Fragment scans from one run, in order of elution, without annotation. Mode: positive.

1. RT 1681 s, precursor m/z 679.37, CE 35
663.94 92
662.09 32
661.01 82
656.03 28
649.80 36
647.01 100
615.17 48
503.23 28
475.30 32
423.36 77
411.21 32
359.83 33
358.93 92
353.43 32
227.22 29
221.44 37
220.63 36
199.22 30

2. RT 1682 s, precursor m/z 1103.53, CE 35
1085.57 17
1084.51 35
1074.46 6
1044.45 19
989.39 7
971.39 12
892.36 7
667.36 23
666.19 100
665.25 50
649.53 8
648.30 34
647.23 15
607.48 7
487.22 10
486.30 33
485.24 24
339.15 6

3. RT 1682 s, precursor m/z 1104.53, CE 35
1086.60 17
1085.76 19
1046.52 12
1045.23 34
894.39 16
893.22 35
747.56 15
668.24 21
667.34 50
666.35 100
665.54 48
649.27 35
648.34 36
607.45 23
515.33 14
487.33 20
486.02 62
393.20 16

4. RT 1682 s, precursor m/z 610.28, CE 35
578.22 8
577.22 21
449.18 24
448.13 100
436.12 13
398.25 22
397.23 99
368.19 12
366.32 5
365.20 14
236.10 10
195.09 20
192.17 3
174.21 4

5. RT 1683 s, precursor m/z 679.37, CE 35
661.13 44
646.65 26
645.25 33
633.35 28
614.94 44
569.36 26
533.36 100
522.36 30
507.96 22
492.21 35
457.02 59
448.31 21
439.25 56
423.25 21
421.26 21
411.26 28
359.10 59
344.29 35

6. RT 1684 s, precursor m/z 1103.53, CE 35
1085.51 12
1084.48 43
1044.33 24
989.37 6
971.40 5
893.35 11
835.15 5
667.30 14
666.23 100
665.21 77
648.25 22
647.18 21
608.23 11
607.36 9
514.78 5
487.22 9
486.30 15
485.36 14

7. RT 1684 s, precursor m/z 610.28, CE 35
578.22 9
577.23 24
449.16 25
448.14 98
436.12 14
434.26 3
398.25 26
397.19 100
369.28 3
368.22 10
366.22 5
365.23 15
336.26 3
236.19 9
195.08 18
174.18 3

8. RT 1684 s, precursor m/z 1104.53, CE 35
1086.37 10
1085.52 35
1045.27 26
893.38 11
892.40 7
879.85 8
667.22 70
666.29 100
665.40 31
649.33 18
648.35 15
647.62 13
609.29 7
608.38 14
487.34 23
486.40 19
340.29 7
338.92 8

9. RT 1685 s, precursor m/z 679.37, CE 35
667.19 24
661.99 51
661.21 100
656.79 55
652.49 47
643.37 20
635.28 45
628.73 35
616.82 45
585.19 26
503.38 30
457.35 52
456.60 54
453.29 22
436.30 37
359.11 68
303.34 29
287.40 28

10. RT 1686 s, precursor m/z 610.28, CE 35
592.25 3
578.32 8
577.28 22
449.19 23
448.23 100
436.13 12
434.23 3
398.23 24
397.25 96
368.20 10
366.22 5
365.23 13
236.20 8
195.14 17

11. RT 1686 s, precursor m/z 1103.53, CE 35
1085.47 11
1084.45 27
1045.37 7
1044.32 24
989.39 7
893.44 9
746.32 6
667.32 15
666.25 100
665.30 53
648.28 20
647.29 16
608.31 9
607.32 10
515.37 7
486.32 20
485.29 16
339.17 6

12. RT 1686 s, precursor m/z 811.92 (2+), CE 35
1222.48 9
1166.51 9
1165.49 18
1164.54 10
1066.42 10
794.56 6
793.66 7
789.22 11
788.36 10
737.97 12
736.96 100
728.04 6
723.56 9
722.78 11
681.42 7
680.42 72
666.97 8
666.21 17

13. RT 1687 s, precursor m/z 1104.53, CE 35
1086.60 12
1085.54 63
1045.32 33
990.59 12
972.51 14
894.46 22
893.16 11
668.18 13
667.24 100
666.22 91
665.41 40
650.47 10
649.18 10
648.19 39
608.29 10
486.31 30
485.16 12
339.20 11

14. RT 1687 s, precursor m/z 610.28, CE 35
591.38 3
578.28 8
577.21 27
449.15 24
448.15 97
437.11 3
436.10 13
398.21 23
397.18 100
368.15 13
366.28 4
365.25 14
236.25 10
224.22 4
195.11 19
174.12 4

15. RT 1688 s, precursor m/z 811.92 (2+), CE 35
1223.54 6
1222.53 15
1166.43 11
1165.49 22
1164.56 16
1066.49 11
1065.44 7
793.58 11
788.96 15
788.29 17
737.46 58
736.74 100
728.08 9
723.06 23
681.00 27
680.24 75
666.57 21
665.96 11

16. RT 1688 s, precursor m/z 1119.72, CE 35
1068.76 100
920.88 42
845.06 23
723.37 83
665.24 21
483.37 33

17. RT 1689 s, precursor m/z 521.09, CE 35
359.10 7
345.04 100

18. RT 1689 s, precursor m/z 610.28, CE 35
592.18 4
578.26 8
577.27 22
449.20 23
448.20 100
436.13 14
434.19 3
398.21 23
397.21 96
368.13 11
366.23 5
365.22 12
236.19 9
195.11 17

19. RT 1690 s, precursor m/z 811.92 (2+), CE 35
1223.46 6
1222.47 16
1221.47 6
1166.46 13
1165.51 24
1164.54 12
1066.39 11
1065.40 7
793.60 10
788.50 23
737.45 53
736.73 100
728.08 9
722.97 26
681.01 31
680.24 73
667.02 12
666.24 25

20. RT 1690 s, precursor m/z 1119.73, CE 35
965.37 27
846.64 100

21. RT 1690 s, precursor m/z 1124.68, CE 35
1106.67 23
1105.96 9
1096.53 4
1067.59 8
1066.60 100
1065.70 28
1038.58 7
995.61 8
994.64 3
864.48 3

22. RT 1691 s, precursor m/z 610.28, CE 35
578.27 8
577.24 26
449.31 22
448.22 100
436.16 13
434.15 3
398.35 22
397.27 97
368.07 13
366.30 5
365.26 14
336.16 3
236.20 9
224.15 3
195.24 17

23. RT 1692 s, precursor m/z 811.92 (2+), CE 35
1223.43 6
1222.45 10
1221.46 5
1166.49 9
1165.50 16
1164.53 8
1066.44 8
793.56 6
788.49 16
737.93 8
736.97 100
728.42 6
723.54 7
722.76 11
680.98 26
680.21 46
666.96 8
666.17 13

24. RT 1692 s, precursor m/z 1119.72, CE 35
1003.57 100
925.18 18
875.61 42
755.45 25
640.89 23
613.17 10

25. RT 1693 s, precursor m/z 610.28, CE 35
578.31 7
577.23 20
449.16 24
448.20 100
437.21 3
436.13 10
398.17 25
397.16 87
368.11 13
366.26 4
365.19 14
236.12 7
224.20 3
195.09 16
174.15 4

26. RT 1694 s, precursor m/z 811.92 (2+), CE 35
1223.52 8
1222.49 13
1166.41 11
1165.47 25
1164.51 10
1066.43 10
1065.44 7
995.47 6
793.72 10
788.52 26
737.49 55
736.72 100
728.00 9
723.06 25
680.94 33
680.17 80
666.54 23
665.76 5

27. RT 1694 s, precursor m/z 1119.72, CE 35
1054.90 79
764.59 27
763.20 29
741.26 100

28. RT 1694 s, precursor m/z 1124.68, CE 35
1106.58 30
1105.57 10
1067.69 8
1066.56 100
1065.57 51
1038.54 6
995.52 8
994.52 4
864.43 4

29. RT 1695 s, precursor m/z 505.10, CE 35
329.08 100

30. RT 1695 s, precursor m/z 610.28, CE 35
578.30 10
577.16 20
449.16 23
448.15 98
437.15 3
436.14 13
434.30 3
398.23 25
397.23 100
368.21 10
366.20 5
365.24 13
236.23 8
224.23 4
195.11 18
174.17 4

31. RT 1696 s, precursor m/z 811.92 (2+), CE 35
1223.49 6
1222.49 13
1166.49 11
1165.48 21
1164.55 12
1066.43 11
794.07 9
793.13 6
788.53 19
737.43 45
736.72 100
728.05 8
723.55 10
722.81 15
680.96 27
680.19 63
667.00 8
666.22 23

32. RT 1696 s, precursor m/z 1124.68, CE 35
1106.59 30
1105.57 12
1096.63 4
1067.50 7
1066.54 100
1065.54 51
1038.60 6
1037.73 3
995.51 9
994.55 6

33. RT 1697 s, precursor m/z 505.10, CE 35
329.10 100

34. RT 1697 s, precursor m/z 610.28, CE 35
578.18 8
577.20 23
449.17 20
448.18 98
436.11 11
434.22 3
398.19 23
397.18 100
368.14 11
366.30 5
365.21 15
236.13 9
224.17 3
195.10 19

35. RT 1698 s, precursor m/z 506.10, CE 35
330.06 20
329.07 100

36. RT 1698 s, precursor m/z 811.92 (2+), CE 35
1223.54 8
1222.51 15
1166.49 9
1165.48 25
1164.51 11
1066.38 11
793.63 10
788.97 11
788.28 16
737.60 52
736.69 100
728.11 7
723.24 23
681.53 7
680.86 28
680.18 73
666.96 11
666.20 21

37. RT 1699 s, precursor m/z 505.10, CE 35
329.09 100

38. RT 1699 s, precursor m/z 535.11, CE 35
359.11 100

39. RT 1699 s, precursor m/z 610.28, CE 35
592.23 4
578.28 10
577.32 21
449.26 26
448.18 100
436.07 12
434.16 3
398.33 28
397.16 99
369.34 4
368.25 11
366.19 5
365.19 16
236.10 9
195.11 17

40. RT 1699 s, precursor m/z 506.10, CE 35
330.11 17
329.11 100

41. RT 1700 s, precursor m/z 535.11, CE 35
359.08 100

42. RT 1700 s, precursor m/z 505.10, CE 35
329.12 100

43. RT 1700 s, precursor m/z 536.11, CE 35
360.10 100
359.16 83

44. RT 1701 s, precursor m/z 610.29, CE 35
578.26 7
577.19 23
449.16 26
448.16 100
436.16 12
398.20 24
397.20 99
368.21 12
366.23 4
365.20 14
236.17 9
195.10 16

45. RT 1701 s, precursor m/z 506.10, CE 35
330.06 20
329.05 100

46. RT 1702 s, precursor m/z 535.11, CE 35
359.10 100

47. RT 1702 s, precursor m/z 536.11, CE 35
360.08 100
359.07 92

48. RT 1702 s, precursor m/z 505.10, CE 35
329.05 100

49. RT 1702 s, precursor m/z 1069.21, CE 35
1040.64 100
997.60 94
952.53 29
783.78 29

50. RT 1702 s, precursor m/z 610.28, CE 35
592.28 3
578.29 8
577.23 24
449.18 22
448.17 100
436.18 11
398.28 26
397.22 98
369.29 3
368.18 13
366.34 6
365.24 15
348.20 3
336.12 3
236.13 9
224.18 3
195.07 19
174.15 3

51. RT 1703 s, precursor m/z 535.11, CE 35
359.10 100

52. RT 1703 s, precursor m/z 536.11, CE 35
360.13 84
359.14 100

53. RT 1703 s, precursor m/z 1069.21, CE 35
951.96 62
670.46 93
449.26 100

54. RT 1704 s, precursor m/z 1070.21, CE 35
1038.07 85
893.68 100
889.38 24
803.59 44
685.44 96
645.24 21

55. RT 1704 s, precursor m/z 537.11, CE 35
361.10 44
360.14 100
359.19 48

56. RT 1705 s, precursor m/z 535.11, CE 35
359.01 100

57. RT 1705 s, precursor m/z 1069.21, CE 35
1039.81 53
1010.00 75
968.41 100
798.36 53
439.22 53
348.30 34

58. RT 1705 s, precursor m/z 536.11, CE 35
360.11 83
359.16 100

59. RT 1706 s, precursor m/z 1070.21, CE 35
1002.51 51
865.61 25
768.37 100
739.89 53

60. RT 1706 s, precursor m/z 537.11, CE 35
361.07 100
360.08 99
359.07 62

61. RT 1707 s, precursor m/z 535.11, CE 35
359.13 100

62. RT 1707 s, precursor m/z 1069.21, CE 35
1040.80 100

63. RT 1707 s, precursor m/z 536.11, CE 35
360.12 100
359.11 95

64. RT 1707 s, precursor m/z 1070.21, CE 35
954.87 100
922.35 88
573.43 31

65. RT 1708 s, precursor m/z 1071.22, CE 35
1022.66 100
605.36 100
367.30 46

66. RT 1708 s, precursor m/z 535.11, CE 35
359.11 100

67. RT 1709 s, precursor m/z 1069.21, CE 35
1040.89 100
1023.46 33
979.94 54
864.22 30
769.66 52

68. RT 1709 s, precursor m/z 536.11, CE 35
360.09 100
359.10 72

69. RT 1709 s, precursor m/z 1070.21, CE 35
951.08 100
893.29 57
754.62 68

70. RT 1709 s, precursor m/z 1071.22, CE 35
1006.70 100
1004.90 22
1004.25 19
1002.80 25
894.28 25

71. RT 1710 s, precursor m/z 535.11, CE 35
359.11 100

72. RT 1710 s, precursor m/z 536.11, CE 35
360.12 90
359.16 100

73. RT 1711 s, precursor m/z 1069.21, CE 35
979.75 32
951.97 100
935.24 57
905.96 25
868.66 38
613.11 20

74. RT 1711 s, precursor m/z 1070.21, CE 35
1036.74 23
1033.35 31
812.33 68
607.51 49
500.08 100

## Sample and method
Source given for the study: Spinacia oleracea
Acquired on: LTQ-FT (Thermo Fisher Scientific)
Sample: organism: Spinacia oleracea; treatment: UV cut film; cultivar: Kanaji
